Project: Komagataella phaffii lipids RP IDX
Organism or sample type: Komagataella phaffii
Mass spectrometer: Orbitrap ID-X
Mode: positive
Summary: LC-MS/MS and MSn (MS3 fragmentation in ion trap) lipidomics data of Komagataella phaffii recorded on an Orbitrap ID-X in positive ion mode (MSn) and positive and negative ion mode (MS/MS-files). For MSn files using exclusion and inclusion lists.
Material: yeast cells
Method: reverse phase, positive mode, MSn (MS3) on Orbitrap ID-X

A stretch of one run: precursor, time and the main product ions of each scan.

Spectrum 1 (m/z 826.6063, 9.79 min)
782.9421:5 782.5900:100 758.4380:4 741.4560:9 739.4531:51 621.5880:3 615.2030:9 599.8010:7 599.4120:4 576.6940:11 486.8120:9 483.3930:8 461.2991:5 460.8970:7 437.4021:15 356.7640:5 350.8190:5 329.8281:4 284.7720:6 282.1171:3 188.8891:6 183.9800:62 109.0430:5

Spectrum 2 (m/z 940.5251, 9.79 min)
826.5850:7 805.8450:7 805.4860:10 805.0760:18 804.5590:100 804.1580:4 765.3490:3 747.0590:3 745.9450:4 745.5660:18 682.8820:5 621.6351:21 621.2260:3 608.5480:5 600.8130:6 599.4821:6 477.1790:7 437.2160:3 304.9390:5

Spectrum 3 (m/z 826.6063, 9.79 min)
782.5590:35 781.1901:2 780.6980:2 768.6940:11 763.6100:2 758.6920:5 758.3020:4 740.6060:3 740.2490:7 739.4860:100 690.8540:2 690.5510:2 649.5780:2 570.1671:9 564.8040:3 461.2370:5

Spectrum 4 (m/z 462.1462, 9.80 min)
445.1900:60 434.2461:6 429.0830:100 401.2520:3 400.1970:2 364.2800:3 362.9270:3 358.9781:69 357.9460:4 355.2740:2 341.3900:5 340.9151:26 325.9480:3 325.0020:6 222.9440:11 167.0251:7 149.0750:10 72.9840:4

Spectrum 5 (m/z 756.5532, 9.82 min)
739.5280:8 726.6420:5 712.2790:7 711.3510:6 710.8311:11 708.9280:18 688.8670:26 687.8960:8 686.6730:5 669.6550:5 655.8640:6 650.7990:12 628.7300:8 621.5930:15 620.9330:40 620.6201:17 601.5551:100 600.7490:10 573.4780:10 552.8870:12 546.8740:6 518.4901:30 500.3960:60 497.0191:14 496.4760:62 496.1640:10 495.2820:13 490.4650:9 485.3510:9 478.2680:6 455.2770:8 453.0160:11 333.3290:9 297.3030:6 280.8560:14

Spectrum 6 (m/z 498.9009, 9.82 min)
431.0090:3 362.7350:5 329.3170:3 294.9210:7 226.9711:100 158.9390:39 105.0280:6 90.9530:17 87.0540:2

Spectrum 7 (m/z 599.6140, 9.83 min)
263.2500:5 245.1270:6 189.1960:2 177.1901:3 175.1400:5 163.0530:5 161.1200:6 153.0920:3 149.1881:6 147.1830:12 137.1221:15 135.0210:7 133.1540:24 130.9340:2 125.1340:2 123.1460:24 121.0831:18 119.1020:10 111.0600:7 110.0790:4 109.0750:29 104.9830:9 99.1160:4 97.0670:12 96.1180:4 95.0980:93 93.0830:31 91.0111:9 85.0420:4 83.9501:3 83.0560:22 82.0411:5 81.0311:100 79.0020:23

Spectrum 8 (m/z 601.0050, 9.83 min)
263.1830:7 247.2070:4 246.0650:4 189.2020:3 177.0951:4 175.1571:4 164.0730:3 163.0570:9 162.1581:5 161.0510:4 151.1771:5 149.0170:6 147.0381:10 137.1260:12 136.1071:8 134.1441:9 133.0920:15 124.1480:7 122.0120:5 121.0590:28 119.1281:9 112.9641:3 112.1370:3 110.1191:13 109.1170:43 108.1250:13 107.1461:19 105.0570:15 97.0060:8 95.1080:88 93.1240:34 91.0970:9 85.0570:7 83.0200:16 80.9990:100 79.0220:12

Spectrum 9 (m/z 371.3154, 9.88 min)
354.9201:12 285.0620:2 268.2050:4 241.1890:2 205.1471:2 174.9180:2 174.1641:2 146.9570:100 144.1531:3 129.0110:93 111.0960:39 101.0001:24 90.9910:2 73.0120:4 71.0120:19

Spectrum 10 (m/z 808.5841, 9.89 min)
791.9000:6 787.2180:17 773.0400:22 771.6301:22 762.7710:54 762.3090:11 749.4971:39 748.8090:11 746.5170:9 741.9060:10 740.8750:20 721.5960:100 720.3741:15 672.8240:39 624.9940:7 623.5260:24 614.7930:10 602.6170:9 601.6400:20 593.8530:18 588.7820:21 568.8750:9 549.2570:7 548.4431:19 536.9380:10 536.5730:11 520.2441:9 509.8380:11 500.3270:22 499.3611:9 463.3990:7 447.4010:10 441.3870:11 283.2271:51 281.9350:7 255.1650:17

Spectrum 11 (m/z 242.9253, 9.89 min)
219.9820:24 202.0990:19 183.0120:32 156.8770:6 156.1940:7 146.8800:11 143.0630:7 126.0110:7 120.9250:10 113.8860:10 106.9501:100 102.1171:17 95.1151:13

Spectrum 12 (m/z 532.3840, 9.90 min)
515.4620:100 471.5360:6 403.2201:38 396.9190:17 346.2241:10 328.7821:41 313.3711:9 299.1350:5 279.1030:10 277.6991:5 260.9310:6 221.0650:12 175.1450:6 165.0930:5 149.0830:6 144.9340:6 133.0270:24 121.1050:16 88.9830:48

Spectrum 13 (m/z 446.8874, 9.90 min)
431.0240:9 242.8870:100 230.9480:7 226.9380:11 221.1440:15 213.1430:10 158.9120:4 148.9910:14 140.0660:5 85.0470:9

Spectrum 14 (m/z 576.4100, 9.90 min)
559.7770:12 559.3450:100 540.3500:9 532.2810:4 531.9090:21 503.2770:5 496.2360:5 473.7470:4 447.4221:26 440.9460:6 439.1260:13 438.7560:4 404.8000:4 399.0700:9 372.8910:8 371.2190:8 356.9760:5 321.1920:20 304.8140:56 283.1130:7 277.2161:22 276.8670:7 276.1370:4 271.9580:4 259.1580:6 258.3180:6 255.1100:5 236.1731:4 233.1170:5 195.1950:4 167.0411:13 165.0240:17 141.1560:9 133.1680:39 121.1590:14 89.0480:18

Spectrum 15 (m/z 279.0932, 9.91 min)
251.0000:79 242.2261:13 238.1870:13 233.7500:8 233.1070:19 232.8040:23 222.9880:100 219.0920:49 205.0591:16 200.9380:12 195.0130:20 183.0460:6 178.9681:19 159.0490:7 151.0370:16 148.9590:94 109.0310:12 86.8670:10 80.9050:16

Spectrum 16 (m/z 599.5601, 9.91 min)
265.2920:4 263.2201:6 247.1450:4 165.1890:3 163.0370:6 161.0650:12 151.1220:8 149.1570:11 147.0111:9 145.1000:3 137.0310:8 136.1571:5 135.1560:32 133.1090:16 131.0660:5 125.0370:4 123.1591:17 122.0910:5 121.0680:39 119.1011:15 117.1390:2 110.0991:6 109.0680:39 107.0790:30 105.0810:7 97.1311:22 95.1240:88 93.1100:54 91.0750:12 85.0810:5 83.9370:3 83.0861:30 81.0800:100 79.0410:39

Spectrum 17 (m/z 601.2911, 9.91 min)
175.0400:7 163.0480:4 162.1100:5 158.8830:3 151.1680:4 149.0730:12 148.1960:4 147.0860:4 145.1840:11 140.0610:5 136.1051:9 135.1191:19 133.9930:8 133.0110:4 124.0810:6 122.1391:12 121.0721:25 118.8510:3 111.0670:16 110.1240:31 108.8850:21 108.1480:6 107.0120:30 98.1220:11 97.0560:32 96.1030:26 93.9070:14 93.0381:73 85.0921:12 83.0430:36 82.0481:17 81.0120:100 79.9520:5 79.0310:31 77.0910:3

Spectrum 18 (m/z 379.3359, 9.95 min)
295.3460:31 285.1590:5 269.2470:4 267.1391:6 255.1240:4 253.1200:26 239.1050:13 231.1180:6 227.1360:8 225.0830:4 219.2750:4 213.1811:8 211.1511:8 203.1391:8 201.2071:11 184.9680:9 175.0350:6 173.1790:6 163.1321:8 161.1451:4 159.0220:21 157.2000:4 147.1690:14 145.0160:21 135.1270:7 133.0610:7 131.1050:9 125.1510:38 120.9480:7 107.0120:8 105.1430:4 91.1061:6 83.1151:36 81.0221:12 68.9741:100 66.9600:10

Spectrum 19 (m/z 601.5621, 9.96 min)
263.2930:8 233.0891:5 208.0630:3 203.1770:4 201.1490:3 175.2190:4 165.0770:7 153.0900:7 149.1620:35 133.0720:12 127.0870:2 125.1340:6 123.1200:18 122.1540:4 121.1080:20 119.1340:12 112.0570:4 111.1310:18 109.1050:52 107.1260:36 105.0170:8 99.1260:2 97.0210:32 95.0621:84 93.0420:24 91.1070:5 83.1160:15 81.0181:100 79.0510:15

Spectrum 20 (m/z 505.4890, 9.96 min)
463.0460:16 462.2981:37 461.3250:5 448.0240:4 368.9360:6 226.0040:54 198.8780:10 182.9810:18 167.9060:100 125.0221:25

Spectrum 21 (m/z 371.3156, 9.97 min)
354.9120:3 343.1490:4 259.2070:6 241.1401:6 147.0701:29 130.1701:2 128.9651:100 111.0770:58 101.0340:25 71.0551:8

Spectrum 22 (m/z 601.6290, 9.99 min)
450.1760:3 319.2161:3 263.2880:5 179.0410:3 165.0010:2 163.0730:2 161.1160:11 152.9910:5 149.1320:4 147.0710:18 137.1670:13 136.1641:4 133.0650:6 127.1120:9 125.0400:10 124.0310:2 123.0630:23 122.1340:5 119.0190:20 117.0991:5 111.0650:22 109.0650:66 107.0930:38 98.1330:3 96.1040:15 95.0581:91 94.0600:3 90.9030:6 84.9880:9 83.0830:42 82.1041:11 81.1000:100 79.0350:29

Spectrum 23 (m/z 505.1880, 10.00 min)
463.3920:6 462.2391:20 461.3820:32 461.0610:4 326.1641:7 227.1691:12 225.9270:23 199.1230:7 168.0441:100 124.9531:12

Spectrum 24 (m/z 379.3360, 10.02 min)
379.3380:100 309.1151:9 295.3250:23 281.2300:6 271.3081:5 255.1770:5 253.1080:21 239.2131:6 225.0860:8 215.2700:8 213.1520:7 201.1620:5 199.1920:3 187.1470:7 185.0930:6 177.1460:3 175.0150:10 173.0861:4 171.0811:4 163.1320:4 161.1481:4 159.0500:11 157.1281:7 149.1820:6 147.0950:7 145.0211:12 143.0191:5 135.0660:4 133.1740:4 125.1170:24 118.9800:5 109.1161:5 107.1011:5 95.1290:4 83.0841:24 69.0530:64

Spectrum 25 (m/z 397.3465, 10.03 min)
380.3770:17 379.2820:100 351.0600:11 338.2350:15 328.8710:32 327.2341:32 313.2480:81 309.1371:47 303.0230:18 299.7220:12 295.2040:26 281.1631:16 271.1300:30 269.8421:27 257.2160:10 239.2130:23 229.1310:16 219.0150:11 217.1781:13 215.1340:30 213.0560:22 199.0290:13 193.1230:10 161.1100:34 158.9410:27 149.1660:30 147.1360:12 123.0110:16 119.1390:14 107.0400:57 95.0500:20 85.9801:26 83.0421:47 80.9790:14 68.9470:13 66.9691:11

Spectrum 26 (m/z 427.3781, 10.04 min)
409.6590:12 367.2270:8 324.3150:19 291.9480:25 231.1601:12 218.0530:14 203.0500:33 184.9891:40 147.0020:27 128.9580:100 111.0740:64 100.9820:17 91.0130:14 85.0460:23 74.0070:12

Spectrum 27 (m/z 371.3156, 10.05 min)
338.7950:8 285.2050:5 284.8540:4 268.2430:2 259.0470:8 241.1990:3 232.9920:3 227.1430:2 147.0460:53 129.0040:100 111.0780:40 101.0020:16 73.0090:3 71.0900:10

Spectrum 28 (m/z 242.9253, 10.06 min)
226.0750:11 202.0210:8 201.0170:28 189.7790:12 182.8800:6 181.1980:18 177.8060:38 175.0500:21 172.9010:12 163.0930:10 162.0840:8 161.2120:6 156.0610:17 142.0211:15 139.0310:14 138.0190:8 114.0360:16 106.9560:100 105.0060:9 80.9870:10 69.0350:19

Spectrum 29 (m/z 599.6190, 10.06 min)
263.2980:4 177.1700:3 175.1450:9 173.1460:3 163.1530:8 161.0620:10 159.0610:3 153.1061:4 151.0980:5 149.1501:16 147.0580:9 145.0801:4 137.1281:9 135.1091:30 133.1100:19 131.1050:5 125.1651:2 123.1281:25 122.1470:4 121.1441:46 119.1190:15 117.1131:4 113.0570:2 111.1001:12 110.1100:4 109.1210:50 107.1281:41 105.0950:15 97.1220:32 96.0640:5 95.0940:100 93.0701:53 91.0620:14 85.0570:5 81.1031:97 78.9940:33

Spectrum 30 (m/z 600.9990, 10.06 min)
161.1150:9 150.1100:6 149.1630:13 147.1150:6 145.0490:5 137.1490:12 136.1460:10 135.1230:26 134.1350:5 133.0991:18 124.1540:4 122.1660:10 121.1090:47 120.0941:4 119.0400:10 111.1331:9 110.1360:11 109.0920:49 108.0950:4 107.0900:37 105.1190:16 98.1191:6 97.1000:38 96.1080:17 95.1131:100 94.1150:6 93.0781:49 91.0650:17 85.1090:6 84.0910:6 83.0930:31 82.0981:14 81.0691:97 80.0170:4 79.0571:32 77.0230:4
